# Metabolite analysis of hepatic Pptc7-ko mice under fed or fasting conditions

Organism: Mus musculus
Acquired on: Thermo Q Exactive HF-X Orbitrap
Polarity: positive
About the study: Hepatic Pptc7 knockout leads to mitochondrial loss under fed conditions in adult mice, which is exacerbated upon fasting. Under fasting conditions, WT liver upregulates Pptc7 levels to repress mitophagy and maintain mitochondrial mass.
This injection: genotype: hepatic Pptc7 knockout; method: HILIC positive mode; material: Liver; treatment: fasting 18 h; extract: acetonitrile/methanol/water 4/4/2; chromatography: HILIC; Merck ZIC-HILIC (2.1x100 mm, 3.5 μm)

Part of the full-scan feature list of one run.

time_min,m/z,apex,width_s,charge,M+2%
5.57,339.1706,3.7e5,23,-,-
5.58,152.0564,3.7e5,23,-,-
5.61,694.4944,1.2e6,102,-,-
5.67,708.5101,3.7e6,104,-,-
5.67,84.0812,1.6e6,68,-,-
5.67,710.5170,5.2e5,38,-,-
5.69,864.6611,5.3e5,12,1,-
5.74,166.0972,5.4e5,4,-,-
5.81,607.3898,9.9e5,161,1,-
5.81,666.4619,6.4e5,124,-,-
5.81,402.3933,6.0e5,14,1,-
5.81,890.5410,4.3e5,14,1,-
5.81,143.0813,4.0e5,162,-,-
5.82,709.5135,1.8e6,99,-,-
5.82,460.2682,1.3e6,174,1,-
5.82,695.4978,6.1e5,94,1,-
5.82,250.0793,5.2e5,21,-,-
5.85,228.0974,1.1e6,25,-,-
5.88,192.1591,1.1e6,29,-,-
5.89,446.3984,4.0e5,19,-,-
5.90,446.2527,3.9e5,136,-,-
5.91,166.0972,5.5e5,11,-,-
5.91,260.2214,3.4e5,17,-,-
5.95,98.0716,6.5e5,10,-,-
5.96,774.5331,1.0e6,72,-,-
5.97,139.9144,1.9e6,179,-,-
5.97,224.8918,3.9e5,195,-,-
5.98,290.2513,8.6e5,17,-,-
6.02,200.1641,1.5e6,17,1,-
6.04,374.3620,2.6e6,17,1,-
6.04,526.4304,5.2e5,159,1,-
6.06,776.5558,6.0e5,19,-,-
6.11,86.0968,2.2e6,103,-,-
6.12,148.0601,7.9e5,180,-,-
6.15,170.0478,7.6e5,16,-,-
6.16,194.0842,4.8e5,51,-,-
6.19,749.5296,7.6e5,25,-,-
6.20,462.2660,2.9e6,67,1,-
6.20,533.3245,2.4e6,65,1,-
6.20,750.5431,7.3e5,32,1,-
6.20,682.4848,4.2e5,125,-,-
6.21,498.2873,1.5e6,62,1,-
6.21,554.2540,4.0e5,57,-,-
6.22,174.1849,4.3e6,17,1,-
6.23,138.1023,7.1e5,70,-,-
6.23,142.1224,6.2e5,256,-,-
6.24,112.0870,1.7e6,51,-,-
6.29,104.1072,1.9e6,150,-,-
6.29,748.5258,1.6e6,21,-,-
6.30,270.2421,5.8e5,163,-,-
6.31,171.1488,2.1e6,24,-,-
6.31,752.5574,7.8e5,22,1,-
6.33,347.3341,1.8e6,16,-,-
6.37,166.0971,4.7e5,7,-,-
6.37,746.5077,4.1e5,13,-,-
6.38,144.0765,3.5e5,27,-,-
6.39,102.0916,3.3e6,28,-,-
6.39,114.0662,3.0e6,6,-,-
6.39,123.0552,2.2e6,8,-,-
6.41,724.5261,2.0e6,18,1,-
6.41,194.1536,1.4e6,16,-,-
6.42,432.3826,6.5e5,21,-,-
6.43,230.1394,5.7e5,184,-,-
6.43,307.1466,4.8e5,15,-,-
6.43,448.4138,4.0e5,17,1,-
6.44,204.1865,9.3e5,22,-,-
6.44,188.1641,4.2e5,22,-,-
6.44,402.3357,3.6e5,19,-,-
6.46,86.0968,2.3e6,13,-,-
6.46,123.0552,2.1e6,7,-,-
6.46,332.3151,1.5e6,14,-,-
6.49,177.1382,9.9e5,68,1,-
6.49,333.3185,3.5e5,16,-,-
6.50,130.1589,1.8e6,10,-,-
6.50,390.3567,6.5e5,12,1,-
6.50,202.3665,4.1e5,10,-,-
6.51,812.5171,2.7e6,21,1,-
6.51,649.5177,1.4e6,19,-,-
6.51,830.5055,3.6e5,8,1,-
6.51,496.4196,3.5e5,46,-,-
6.52,114.0663,2.7e6,14,-,-
6.53,132.0476,7.5e5,13,-,-
6.54,814.5328,2.0e6,17,1,-
6.54,651.5332,1.3e6,16,-,-
6.54,828.4920,4.8e5,21,-,-
6.54,245.1855,3.4e5,46,-,-
6.55,788.5181,4.2e6,19,1,-
6.55,650.5211,6.6e5,19,-,-
6.56,345.2197,7.7e5,10,-,-
6.56,810.5020,4.5e5,24,-,-
6.59,794.5611,2.5e6,15,1,-
6.59,625.5171,2.1e6,14,1,-
6.59,261.1626,9.3e5,14,1,-
6.59,652.5367,7.2e5,15,-,-
6.59,785.4909,4.6e5,14,-,-
6.59,156.0839,3.6e5,16,-,-
6.60,680.4787,3.5e6,119,1,-
6.60,804.4877,4.7e5,13,-,-
6.60,316.2840,4.6e5,12,-,-
6.60,621.4866,3.9e5,12,-,-
6.61,104.1072,2.2e6,12,-,-
6.61,172.0787,1.6e6,14,-,-
6.63,219.1415,7.7e5,12,-,-
6.63,100.0508,4.1e5,17,-,-
6.65,79.9902,3.8e6,22,-,-
6.65,284.0983,6.0e5,24,-,-
6.65,162.1485,3.7e5,22,-,-
6.66,86.0968,2.7e6,8,-,-
6.66,802.4761,1.6e6,11,1,-
6.66,752.5200,3.4e5,25,1,-
6.68,204.1865,3.4e5,5,-,-
6.69,123.0552,1.9e6,7,-,-
6.69,808.4856,7.9e5,10,-,-
6.69,755.5407,7.4e5,13,-,-
6.70,362.3255,4.0e6,11,1,-
6.70,599.5022,3.1e6,11,1,-
6.70,120.9662,1.1e6,110,-,-
6.70,597.4871,4.7e5,9,-,-
6.71,167.1288,3.7e5,55,-,-
6.72,784.4890,7.7e5,15,-,-
6.72,809.4897,3.9e5,10,-,-
6.73,739.5082,2.7e6,12,-,-
6.73,760.4887,8.6e5,16,-,-
6.73,778.4752,5.9e5,8,1,-
6.73,134.0962,3.7e5,53,-,-
6.75,434.3984,5.1e5,9,-,-
6.75,242.2838,3.9e5,25,-,-
6.75,180.1379,3.6e5,23,-,-
6.77,139.1227,1.0e6,362,-,-
6.77,254.1170,4.0e5,18,-,-
6.78,722.5079,1.1e6,33,-,-
6.78,330.3358,8.7e5,42,-,-
6.78,126.0661,4.3e5,18,-,-
6.78,270.3149,5.8e5,24,-,-
6.78,247.0933,3.9e5,137,-,-
6.79,124.0869,3.2e6,3,-,-
6.79,111.0918,1.7e6,41,-,-
6.79,147.0914,4.7e5,11,-,-
6.80,601.5178,2.4e6,8,1,-
6.80,360.3615,4.4e5,26,-,-
6.80,111.5193,4.3e5,29,-,-
6.81,265.1000,3.4e5,14,-,-
6.82,332.3303,3.5e6,22,1,-
6.82,721.5055,2.0e6,29,-,-
6.82,603.5335,1.8e6,7,1,13
6.82,737.4921,3.6e5,14,-,-
6.82,316.2225,3.5e5,13,-,-
6.83,573.4870,6.1e5,7,1,-
6.85,714.5053,4.4e6,9,1,-
6.85,212.0947,1.6e6,176,-,-
6.85,761.4905,4.6e5,17,-,-
6.86,334.2943,9.5e5,10,1,-
6.86,284.9717,5.4e5,22,-,-
6.86,755.4798,4.2e5,6,-,-
6.86,205.9434,3.9e5,32,-,-
6.87,200.9963,4.0e5,36,-,-
6.88,124.0869,3.4e6,11,-,-
6.88,736.4882,9.3e5,14,-,-
6.88,754.4770,5.1e5,7,-,-
6.88,238.1433,3.6e5,9,-,-
6.88,238.1045,3.5e5,18,-,-
6.89,575.5023,3.7e6,7,1,12
6.89,106.0459,1.1e6,385,-,-
6.89,202.9688,7.5e5,30,-,-
6.89,165.0506,6.7e5,23,-,-
6.89,180.0322,4.0e5,19,-,-
6.90,244.2630,2.5e6,41,-,-
6.90,313.2840,2.2e6,23,1,-
6.90,865.5261,9.7e5,9,-,-
6.90,257.0738,7.6e5,11,-,-
6.90,473.2638,4.3e5,20,-,-
6.91,130.1589,2.4e6,24,-,-
6.91,107.9670,1.8e6,13,-,-
6.91,836.5459,7.0e5,25,-,-
6.91,914.5318,5.4e5,10,-,-
6.91,690.5055,4.8e5,7,-,-
6.91,214.2525,4.2e5,31,-,-
6.92,303.1989,2.3e6,14,1,-
6.92,115.1230,1.7e6,8,-,-
6.92,231.1698,9.1e5,21,-,-
6.92,234.0766,4.7e5,18,-,-
6.92,192.9441,3.9e5,17,-,-
6.93,560.2616,7.7e5,8,-,-
6.93,516.2978,5.2e5,7,-,-
6.93,245.2664,4.7e5,26,-,-
6.93,259.2820,4.5e5,29,-,-
6.93,241.0251,4.4e5,29,-,-
6.94,199.9987,2.8e6,43,-,-
6.94,480.2769,2.6e6,8,1,-
6.94,239.1054,1.2e6,10,-,-
6.94,889.5260,9.0e5,12,1,-
6.94,526.2917,8.9e5,18,-,-
6.94,539.2829,7.6e5,7,-,-
6.94,866.5315,5.6e5,9,1,-
6.94,502.2924,5.3e5,13,-,-
6.94,102.1279,1.8e6,7,-,-
6.94,186.9950,1.6e6,28,-,-
6.94,913.5275,1.3e6,8,-,-
6.94,158.1536,9.6e5,10,-,-
6.94,482.3231,8.9e5,15,1,-
